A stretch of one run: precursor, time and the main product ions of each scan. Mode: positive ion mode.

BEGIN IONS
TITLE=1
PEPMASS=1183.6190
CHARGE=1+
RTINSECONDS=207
155.0810 10
183.1487 3
186.1233 7
191.0810 3
256.1291 6
266.1240 4
284.1244 60
300.1548 4
346.1507 8
363.1771 10
369.2134 19
397.2092 41
446.2152 5
468.2819 6
474.2094 21
496.2767 21
497.2351 3
500.2718 16
571.2632 4
610.3203 14
640.3669 14
643.3302 100
656.3519 6
684.3469 16
709.3886 12
856.4406 68
1183.6093 38
END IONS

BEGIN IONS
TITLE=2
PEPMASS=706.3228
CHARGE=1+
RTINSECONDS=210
98.0621 3
216.1033 6
217.0872 5
226.1243 13
234.1143 4
251.1275 10
279.1234 5
314.1430 3
323.1797 6
331.1695 24
341.1909 6
428.1231 3
428.1539 7
428.2255 100
END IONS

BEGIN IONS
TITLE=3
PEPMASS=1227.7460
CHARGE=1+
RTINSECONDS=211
116.0705 6
178.1340 5
183.1493 27
211.1443 29
223.1556 31
229.1550 3
244.1294 12
251.1505 35
326.2079 28
439.2923 3
461.2872 14
576.3502 100
652.4027 3
END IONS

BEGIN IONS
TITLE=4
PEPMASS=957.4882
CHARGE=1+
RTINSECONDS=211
127.0864 5
155.0813 22
185.1649 3
186.1236 11
187.0711 3
197.1280 5
231.0979 4
243.1339 4
256.1292 12
284.1245 100
300.1559 6
351.2023 3
369.2133 32
383.1933 5
397.2088 60
468.2814 11
478.2650 4
496.2760 26
497.2354 3
593.2922 5
610.3184 14
625.3180 17
643.3286 9
709.3859 15
726.3661 4
744.3752 78
838.4262 7
957.4854 17
END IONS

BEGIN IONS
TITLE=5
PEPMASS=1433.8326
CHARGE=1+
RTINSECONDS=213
147.0763 6
169.1334 4
183.1491 4
200.1393 7
211.1441 3
244.1292 32
245.1325 5
248.1242 8
308.1972 11
309.2007 3
312.1922 4
409.2455 6
440.2505 10
441.2528 4
458.2608 7
459.2641 3
537.3013 4
555.3133 100
556.3162 60
636.3702 4
652.4016 6
653.4045 5
782.4386 23
783.4407 28
END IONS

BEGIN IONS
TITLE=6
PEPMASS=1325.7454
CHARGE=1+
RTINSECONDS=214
120.0809 7
169.1338 3
217.1339 17
226.1191 10
244.1295 24
245.1290 9
430.2301 14
440.2505 7
470.2392 4
527.2814 26
546.3257 4
555.3126 4
652.4005 6
674.3557 100
END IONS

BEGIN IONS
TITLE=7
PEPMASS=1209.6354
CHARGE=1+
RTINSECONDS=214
183.1487 48
184.1521 9
211.1436 34
215.1389 9
217.1180 47
218.1211 12
244.1289 22
294.1812 23
295.1844 7
312.1920 65
313.1951 27
318.1662 35
319.1687 15
359.1931 9
496.2740 8
497.2791 9
498.2572 7
510.2931 7
528.3027 82
529.3057 71
555.3159 7
579.3156 9
580.3204 9
597.3248 55
598.3268 56
683.3356 9
813.4363 48
814.4384 100
END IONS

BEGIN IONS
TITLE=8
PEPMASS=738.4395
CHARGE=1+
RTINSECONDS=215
86.0965 6
183.1493 10
211.1443 11
229.1549 100
342.2386 90
END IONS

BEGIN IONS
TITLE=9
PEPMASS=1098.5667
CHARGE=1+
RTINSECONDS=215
157.0972 5
169.1336 3
185.1651 8
195.1133 6
197.1287 4
199.1080 4
213.1602 4
227.1030 16
296.1250 4
296.1621 4
324.1561 26
340.1875 7
409.2458 9
411.1895 6
437.2406 15
455.2162 4
524.2717 5
551.2834 6
552.2676 3
573.2893 5
653.3145 5
670.3413 100
752.3829 7
757.3733 20
847.4559 4
865.4664 23
979.5099 6
1098.5704 29
END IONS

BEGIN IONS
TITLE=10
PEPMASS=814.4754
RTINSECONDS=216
130.0860 5
147.1125 10
183.1490 5
185.1646 3
199.1074 5
211.1442 4
213.0868 6
215.1390 18
216.1402 6
217.1180 5
243.1341 44
244.1356 18
262.1399 27
263.1431 12
312.1932 5
341.1832 4
356.2184 14
357.2214 12
359.1928 100
360.1958 66
456.2909 5
458.2614 4
459.2656 5
528.3041 4
529.3066 6
598.3287 5
814.4739 26
END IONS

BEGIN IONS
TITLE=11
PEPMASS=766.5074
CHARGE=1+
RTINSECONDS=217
86.0964 3
183.1494 12
211.1442 13
212.1032 5
229.1549 100
342.2388 95
359.1710 4
425.2762 9
END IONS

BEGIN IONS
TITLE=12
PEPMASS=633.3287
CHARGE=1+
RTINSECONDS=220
84.0808 3
86.0964 11
104.0527 16
110.0712 3
129.1023 4
130.0860 3
175.1079 6
183.1493 64
185.0923 14
195.0876 8
203.1029 6
203.1391 13
211.1443 41
300.1921 100
308.1718 6
314.1176 4
316.1329 6
342.1842 7
355.1978 5
431.2319 11
END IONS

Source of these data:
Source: Escherichia coli
MS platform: Orbitrap ID-X
Preparation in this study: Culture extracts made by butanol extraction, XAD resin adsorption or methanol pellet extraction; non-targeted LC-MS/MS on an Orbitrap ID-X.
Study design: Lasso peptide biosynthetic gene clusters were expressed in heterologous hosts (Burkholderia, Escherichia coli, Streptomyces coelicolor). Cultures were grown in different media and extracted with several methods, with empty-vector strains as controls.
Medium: LB
Method: Orbitrap ID-X LC-MS/MS
Extract: XAD resin
Data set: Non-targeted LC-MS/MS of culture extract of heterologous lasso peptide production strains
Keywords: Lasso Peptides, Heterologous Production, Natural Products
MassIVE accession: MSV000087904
